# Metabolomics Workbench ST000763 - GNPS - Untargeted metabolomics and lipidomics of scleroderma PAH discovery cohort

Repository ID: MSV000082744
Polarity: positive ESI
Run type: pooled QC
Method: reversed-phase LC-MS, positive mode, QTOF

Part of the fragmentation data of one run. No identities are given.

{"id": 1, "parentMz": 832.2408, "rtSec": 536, "data": [[147.066,2],[207.032,1],[221.085,7],[266.999,2],[281.052,12],[295.104,2],[326.966,1],[341.019,5],[355.071,34],[369.122,1],[400.985,1],[415.037,4],[429.089,7],[489.056,1],[503.107,7],[577.122,3],[815.207,1],[832.240,100]]}

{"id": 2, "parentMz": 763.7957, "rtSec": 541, "data": [[100.113,15],[101.116,2],[184.074,3],[264.269,6],[278.285,12],[628.637,8],[646.649,100],[664.658,33]]}

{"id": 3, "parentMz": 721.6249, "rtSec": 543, "data": [[59.064,17],[185.073,3],[268.301,17],[369.356,11],[451.217,40],[579.544,9],[580.541,39],[604.658,34],[622.650,57],[622.678,7],[686.592,5],[686.611,2],[686.635,2],[721.633,100]]}

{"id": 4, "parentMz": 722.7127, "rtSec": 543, "data": [[59.063,10],[268.301,4],[369.349,7],[423.343,7],[425.367,15],[449.367,14],[451.376,6],[463.381,9],[465.395,5],[477.384,4],[521.450,4],[521.469,5],[549.497,4],[561.463,3],[561.487,5],[561.510,3],[563.512,3],[575.500,16],[579.540,4],[589.543,3],[605.633,5],[607.559,14],[622.648,6],[623.654,33],[646.641,4],[687.626,4],[704.700,3],[722.715,100]]}

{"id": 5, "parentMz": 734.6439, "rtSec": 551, "data": [[184.074,8],[233.222,2],[257.224,2],[303.219,5],[356.975,9],[367.333,4],[369.348,34],[435.332,3],[461.366,2],[549.489,2],[551.504,16],[575.497,2],[609.250,5],[671.566,3],[699.601,1],[716.633,1],[716.649,3],[734.639,100]]}

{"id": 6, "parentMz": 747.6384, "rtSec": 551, "data": [[59.064,8],[70.069,1],[88.078,9],[88.114,3],[89.080,3],[102.129,1],[161.129,1],[184.070,4],[185.072,2],[369.349,1],[370.362,2],[473.344,1],[473.360,1],[474.365,7],[502.389,5],[523.472,8],[524.477,16],[640.639,6],[648.651,3],[681.622,5],[687.564,8],[687.608,2],[689.557,3],[747.636,100]]}

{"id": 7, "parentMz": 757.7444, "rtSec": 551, "data": [[55.057,1],[83.087,4],[100.113,57],[337.244,1],[338.246,1],[697.592,5],[757.744,100]]}

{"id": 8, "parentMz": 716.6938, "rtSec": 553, "data": [[59.063,24],[337.263,1],[381.013,1],[524.477,1],[601.512,1],[698.533,2],[714.379,1],[716.688,100]]}

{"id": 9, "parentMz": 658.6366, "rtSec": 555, "data": [[360.352,17],[369.350,21],[593.370,5],[593.398,2],[640.631,100],[641.600,2],[658.644,74]]}

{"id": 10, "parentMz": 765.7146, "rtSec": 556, "data": [[83.087,6],[88.113,6],[100.113,100],[101.116,15],[369.353,18],[370.357,17],[464.381,5],[465.393,7],[466.396,10],[467.398,8],[468.405,7],[492.405,5],[520.438,4],[580.539,15],[603.522,6],[604.528,6],[660.670,14],[678.672,7],[680.620,27],[747.683,18]]}

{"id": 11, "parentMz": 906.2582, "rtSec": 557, "data": [[147.066,1],[207.033,2],[221.084,5],[267.000,2],[281.051,5],[295.103,2],[341.018,7],[355.071,16],[369.124,1],[400.988,1],[415.038,1],[429.089,23],[489.055,1],[503.109,2],[577.121,1],[651.146,1],[889.233,2],[906.260,100]]}

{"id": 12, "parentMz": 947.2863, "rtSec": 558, "data": [[59.063,4],[664.494,1],[947.284,100]]}

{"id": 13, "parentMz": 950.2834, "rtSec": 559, "data": [[59.064,4],[100.114,2],[522.519,2],[950.283,100]]}

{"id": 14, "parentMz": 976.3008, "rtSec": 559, "data": [[88.077,43],[88.113,100],[100.112,44]]}

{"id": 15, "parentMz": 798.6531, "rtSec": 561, "data": [[149.023,2],[161.133,2],[184.073,5],[391.284,4],[499.375,5],[501.397,11],[520.509,1],[525.390,14],[527.417,5],[575.504,34],[577.527,4],[657.512,1],[699.493,1],[713.580,9],[738.553,1],[739.441,3],[747.505,2],[780.526,1],[780.563,1],[798.659,100]]}

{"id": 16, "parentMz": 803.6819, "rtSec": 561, "data": [[59.063,6],[184.072,3],[185.079,1],[219.175,1],[221.049,1],[264.272,1],[265.271,1],[413.265,14],[504.522,2],[506.431,1],[550.489,1],[686.678,1],[721.586,1],[743.448,5],[743.480,3],[743.609,2],[743.642,1],[744.447,1],[750.468,2],[773.563,1],[785.527,1],[785.709,2],[785.762,2],[803.686,100]]}

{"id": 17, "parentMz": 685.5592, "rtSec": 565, "data": [[317.211,22],[369.360,10],[468.409,1],[683.361,3],[685.553,100]]}

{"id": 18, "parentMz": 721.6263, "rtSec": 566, "data": [[59.060,3],[59.069,2],[124.941,3],[149.019,3],[451.216,29],[493.414,7],[580.539,19],[721.622,100]]}

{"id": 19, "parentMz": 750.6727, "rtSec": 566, "data": [[88.078,3],[88.114,28],[265.252,2],[311.254,2],[451.376,20],[453.393,11],[463.362,2],[463.395,5],[465.396,2],[477.395,28],[479.410,19],[491.406,5],[493.424,13],[495.433,2],[505.412,6],[505.439,3],[521.458,12],[549.488,100],[551.321,3],[561.486,5],[563.496,7],[563.522,2],[575.488,5],[577.512,5],[589.516,3],[603.533,2],[715.638,2],[748.276,3]]}

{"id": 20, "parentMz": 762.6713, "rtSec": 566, "data": [[100.113,4],[184.073,13],[295.231,1],[369.350,8],[463.381,8],[465.392,5],[467.406,3],[489.396,13],[491.402,2],[491.423,1],[495.445,12],[517.424,4],[521.459,1],[523.458,2],[545.460,6],[549.495,4],[551.507,7],[573.489,1],[575.510,5],[577.473,1],[577.520,12],[603.539,5],[607.393,2],[663.443,1],[680.618,3],[702.636,2],[745.627,2],[762.666,100]]}

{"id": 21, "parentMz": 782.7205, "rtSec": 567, "data": [[70.071,4],[88.077,31],[88.114,50],[184.073,100],[523.470,11],[551.507,39],[599.493,8],[723.490,21],[747.625,5],[780.067,4]]}

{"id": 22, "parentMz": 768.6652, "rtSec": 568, "data": [[149.131,2],[151.075,8],[163.149,1],[177.166,1],[184.072,6],[191.106,5],[191.181,1],[203.181,1],[205.122,1],[217.191,1],[231.209,1],[361.277,2],[395.301,2],[409.389,1],[435.330,1],[465.372,2],[469.411,2],[477.438,2],[521.450,2],[522.452,2],[523.455,2],[578.526,1],[579.540,1],[627.528,2],[627.550,1],[750.756,1],[751.636,14],[768.672,100]]}

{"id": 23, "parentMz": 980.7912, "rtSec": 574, "data": [[207.032,3],[221.085,7],[281.052,12],[291.232,7],[295.103,2],[341.020,8],[355.070,14],[415.036,5],[429.088,18],[430.091,3],[503.106,12],[655.493,10],[895.680,2],[963.730,100]]}

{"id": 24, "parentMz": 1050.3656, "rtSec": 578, "data": [[88.077,48],[88.117,100],[100.109,40],[948.719,29]]}

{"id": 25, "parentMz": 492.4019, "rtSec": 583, "data": [[100.111,9],[100.121,3],[101.117,7],[102.129,100],[307.103,7],[363.173,23],[419.239,13],[475.289,6],[475.313,16],[492.405,84]]}

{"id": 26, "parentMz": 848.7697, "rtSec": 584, "data": [[83.087,1],[100.113,16],[537.489,1],[568.448,1],[570.455,1],[620.472,1],[846.054,1],[848.764,100]]}

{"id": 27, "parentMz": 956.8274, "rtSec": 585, "data": [[88.077,5],[88.113,7],[100.111,3],[577.506,3],[611.505,3],[623.502,3],[772.668,2],[798.677,8],[871.683,3],[873.694,4],[873.724,3],[874.703,100],[875.688,4],[896.570,3],[898.696,27],[921.793,5],[939.737,3],[939.778,4]]}

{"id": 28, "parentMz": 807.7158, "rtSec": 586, "data": [[59.063,11],[184.073,4],[369.355,1],[509.450,1],[510.469,1],[511.459,2],[560.485,1],[748.547,1],[790.669,1],[805.171,1],[807.715,100]]}

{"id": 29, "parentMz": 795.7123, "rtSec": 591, "data": [[184.074,2],[493.424,4],[494.420,4],[495.435,6],[496.439,11],[497.446,9],[498.445,6],[520.437,7],[521.448,10],[522.451,11],[523.458,1],[524.473,3],[525.488,3],[549.473,4],[550.480,5],[551.496,2],[552.498,2],[576.511,3],[577.507,7],[578.500,4],[578.521,3],[579.516,2],[580.520,4],[604.530,1],[605.541,2],[606.548,3],[778.672,1],[795.717,100]]}

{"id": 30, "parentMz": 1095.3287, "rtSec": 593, "data": [[59.063,6],[254.979,1],[1095.323,100]]}
